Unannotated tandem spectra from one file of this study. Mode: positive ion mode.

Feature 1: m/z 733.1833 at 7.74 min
(184.0733, 999); (185.0768, 64)

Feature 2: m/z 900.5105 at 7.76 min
(780.5516, 999); (721.4754, 593); (597.4841, 442); (146.9819, 239); (474.9604, 133); (86.0966, 114); (339.4062, 99); (272.9412, 96); (139.9321, 95)

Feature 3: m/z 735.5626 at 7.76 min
(184.0735, 999); (185.0771, 361); (186.0780, 245); (735.5627, 50)

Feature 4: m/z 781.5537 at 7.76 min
(184.0735, 999); (146.9819, 85); (598.4893, 83); (86.0965, 48)

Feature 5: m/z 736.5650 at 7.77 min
(184.0735, 999); (186.0780, 471); (185.0773, 405); (187.0813, 105); (736.5643, 50)

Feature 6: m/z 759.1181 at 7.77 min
(184.0734, 999); (185.0770, 53)

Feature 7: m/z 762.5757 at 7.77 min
(577.5197, 999); (184.0736, 145); (185.0770, 76); (186.0782, 64); (237.2217, 45)

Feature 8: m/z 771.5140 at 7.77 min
(195.0031, 999); (184.0735, 597); (577.5236, 159); (771.5139, 109); (185.0774, 77)

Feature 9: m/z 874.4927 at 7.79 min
(754.5345, 999); (571.4673, 558); (695.4607, 249); (146.9820, 239); (86.0961, 124); (604.6232, 113); (69.9104, 106)

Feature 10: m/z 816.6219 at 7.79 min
(184.0735, 999); (758.5641, 120)

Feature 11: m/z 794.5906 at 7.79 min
(577.5209, 999); (184.0737, 113); (778.1713, 88); (344.7993, 75); (178.0375, 72); (220.9977, 70); (186.0779, 66); (179.9227, 65); (59.9769, 58); (59.0499, 57)

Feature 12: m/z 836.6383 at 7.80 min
(88.1122, 999); (184.0735, 150); (577.5311, 110); (382.9621, 99); (526.8243, 90); (90.9466, 89); (285.2527, 82); (107.8441, 81); (222.9222, 78); (66.0628, 71)

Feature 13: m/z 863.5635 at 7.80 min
(603.5354, 999); (184.0736, 313); (683.5576, 66); (267.8076, 60); (276.0470, 58); (125.8834, 53); (97.1013, 51)

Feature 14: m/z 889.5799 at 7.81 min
(629.5510, 999); (184.0735, 814); (148.9487, 125); (244.0878, 122); (337.3821, 115); (310.0839, 106)

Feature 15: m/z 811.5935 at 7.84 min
(184.0735, 999); (207.9980, 315); (185.0772, 295); (186.0782, 238); (627.5315, 113)

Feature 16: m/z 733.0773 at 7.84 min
(184.0735, 999); (185.0769, 43)

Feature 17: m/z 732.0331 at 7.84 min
(184.0734, 999)

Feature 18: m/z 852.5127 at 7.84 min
(754.5386, 999); (571.4727, 817); (695.4578, 566); (146.9821, 491); (86.0967, 148); (182.7851, 116); (550.7222, 113); (451.5325, 102); (290.7346, 93)

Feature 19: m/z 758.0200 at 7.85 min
(184.0735, 999)

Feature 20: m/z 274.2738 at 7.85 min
(274.2742, 999); (91.3663, 27); (64.9652, 11); (195.6884, 11); (152.7811, 11); (236.1541, 10)

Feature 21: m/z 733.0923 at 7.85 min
(184.0735, 999); (185.0770, 44)

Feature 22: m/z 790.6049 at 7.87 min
(184.0735, 999); (649.5197, 162); (605.5431, 100); (732.5485, 46)

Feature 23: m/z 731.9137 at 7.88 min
(184.0736, 999)

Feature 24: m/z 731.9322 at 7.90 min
(184.0735, 999)

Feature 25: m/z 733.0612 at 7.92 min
(184.0734, 999); (185.0769, 42)

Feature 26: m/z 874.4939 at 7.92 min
(754.5380, 999); (695.4601, 641); (571.4647, 620); (283.0204, 200); (146.9825, 192); (747.5004, 178); (136.0079, 160); (579.4523, 150); (137.9792, 148); (72.9186, 115)

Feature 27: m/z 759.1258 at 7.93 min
(184.0735, 999); (185.0770, 51)

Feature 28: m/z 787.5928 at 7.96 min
(184.0734, 999); (603.5334, 371); (185.0773, 265); (186.0781, 211)

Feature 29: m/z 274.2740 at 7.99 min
(274.2742, 999); (256.2624, 16); (256.8820, 8); (110.1208, 7); (150.0945, 7); (88.9013, 7)

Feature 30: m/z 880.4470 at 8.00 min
(760.4879, 999); (93.9512, 83); (769.9109, 73); (578.4264, 70); (576.1861, 70); (172.0890, 70)

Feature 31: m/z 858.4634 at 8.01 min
(760.4881, 999); (184.0733, 64); (453.5365, 51); (496.3137, 49); (117.0719, 48)

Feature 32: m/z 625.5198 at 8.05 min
(81.0700, 999); (625.5224, 739); (339.2903, 709); (544.2875, 682); (114.8796, 586); (102.9172, 552); (53.0182, 520); (75.0099, 503)

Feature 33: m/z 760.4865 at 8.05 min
(184.0735, 999); (185.0771, 212); (186.0779, 62)

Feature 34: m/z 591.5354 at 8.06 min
(591.5310, 999); (95.0857, 228); (71.0859, 185); (81.0702, 170); (97.1012, 153); (85.1015, 151); (83.0856, 146); (506.2845, 136); (544.7442, 129)

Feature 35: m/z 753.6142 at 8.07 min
(184.0735, 999)

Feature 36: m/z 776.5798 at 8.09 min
(184.0734, 999); (591.5305, 107)

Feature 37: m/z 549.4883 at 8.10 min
(549.4847, 999); (57.0701, 274); (67.9692, 208); (50.9224, 207)

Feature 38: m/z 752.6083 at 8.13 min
(184.0736, 999)

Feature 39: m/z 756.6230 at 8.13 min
(184.0735, 999); (185.0772, 352); (186.0780, 228); (756.6171, 56)

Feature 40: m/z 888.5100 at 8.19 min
(768.5504, 999); (709.4764, 612); (585.4864, 330); (146.9812, 256); (558.0582, 210); (275.7230, 188); (878.8948, 184); (685.3636, 176); (524.0958, 164); (441.1765, 159); (172.1051, 151); (462.5590, 151)

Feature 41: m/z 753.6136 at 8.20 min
(184.0735, 999)

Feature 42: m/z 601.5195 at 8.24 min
(601.5160, 999); (81.0701, 278); (67.0544, 177); (133.0864, 167); (565.9009, 159); (580.3904, 158); (434.8595, 144); (109.1149, 138); (552.2738, 135); (86.9639, 115)

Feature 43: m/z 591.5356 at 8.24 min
(591.5271, 999); (123.1167, 490); (95.0858, 478); (67.0544, 424); (58.0490, 399)

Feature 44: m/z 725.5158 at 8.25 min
(725.5161, 999); (497.3039, 160); (469.2756, 52); (352.2013, 39); (335.2584, 38); (57.9257, 29); (54.9895, 27)

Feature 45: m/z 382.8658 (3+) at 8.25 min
(284.8890, 999); (164.9302, 587); (266.8780, 419); (262.9071, 166); (364.8545, 61); (244.8970, 59); (142.9482, 55); (346.8441, 50)

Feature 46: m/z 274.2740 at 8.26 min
(274.2743, 999); (139.1337, 7)

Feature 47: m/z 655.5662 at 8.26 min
(655.5673, 999); (81.0701, 196); (67.0545, 171); (59.0495, 150); (95.0855, 143); (71.0857, 130); (524.6985, 121); (93.0697, 119); (83.0857, 112); (85.1012, 108); (479.2067, 107); (69.0701, 103); (91.0541, 99); (113.1027, 96); (58.0663, 87); (88.9085, 86); (105.9614, 84); (53.9280, 79)

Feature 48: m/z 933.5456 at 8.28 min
(286.9900, 999); (933.5462, 631); (656.5611, 48); (664.1059, 40)

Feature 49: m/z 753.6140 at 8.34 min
(184.0735, 999)

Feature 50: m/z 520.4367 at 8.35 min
(177.0547, 999); (184.0732, 493); (233.1176, 205); (57.0703, 65); (195.0658, 46)

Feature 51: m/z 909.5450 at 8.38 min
(286.9904, 999); (909.5458, 601); (170.9835, 56); (81.0564, 51); (77.0253, 50); (146.8366, 45); (64.9898, 44); (63.9043, 44); (93.9402, 43)

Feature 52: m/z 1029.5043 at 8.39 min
(909.5435, 999); (286.9905, 723); (1029.5007, 128); (862.1024, 90); (534.8764, 87); (957.0582, 81)

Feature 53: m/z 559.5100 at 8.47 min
(492.1771, 999); (81.0701, 809); (69.0336, 719); (132.1546, 667); (67.0544, 636)

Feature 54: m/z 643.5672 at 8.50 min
(643.5624, 999); (71.0859, 191); (81.0700, 151); (95.0859, 147); (121.1017, 127); (57.0703, 118); (109.1014, 113); (340.9600, 101); (97.1014, 100)

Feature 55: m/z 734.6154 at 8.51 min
(184.0735, 999)

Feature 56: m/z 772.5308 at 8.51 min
(184.0735, 999)

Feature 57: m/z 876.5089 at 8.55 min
(756.5512, 999); (697.4799, 519); (146.9818, 456); (573.4854, 420); (86.0965, 111); (551.5059, 65); (870.7892, 54); (257.8209, 45)

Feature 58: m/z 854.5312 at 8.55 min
(756.5574, 999); (146.9822, 662); (573.4848, 649); (697.4775, 572); (551.5024, 200); (765.8207, 111)

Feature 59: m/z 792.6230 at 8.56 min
(184.0736, 999); (734.5608, 73); (607.5576, 63)

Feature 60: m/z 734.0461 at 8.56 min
(184.0734, 999)

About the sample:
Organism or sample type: Homo sapiens
Mass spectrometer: Thermo Q Exactive Orbitrap
Material: prostate cancer cells
Genotype: wild type control
Strain: 22Rv1
Extract: butanol-methanol 1:1
This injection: chromatography: Reversed phase; Acquity CSH C18 (100 x 2.1mm, 1.7um); condition: 22rv1_CTL
Data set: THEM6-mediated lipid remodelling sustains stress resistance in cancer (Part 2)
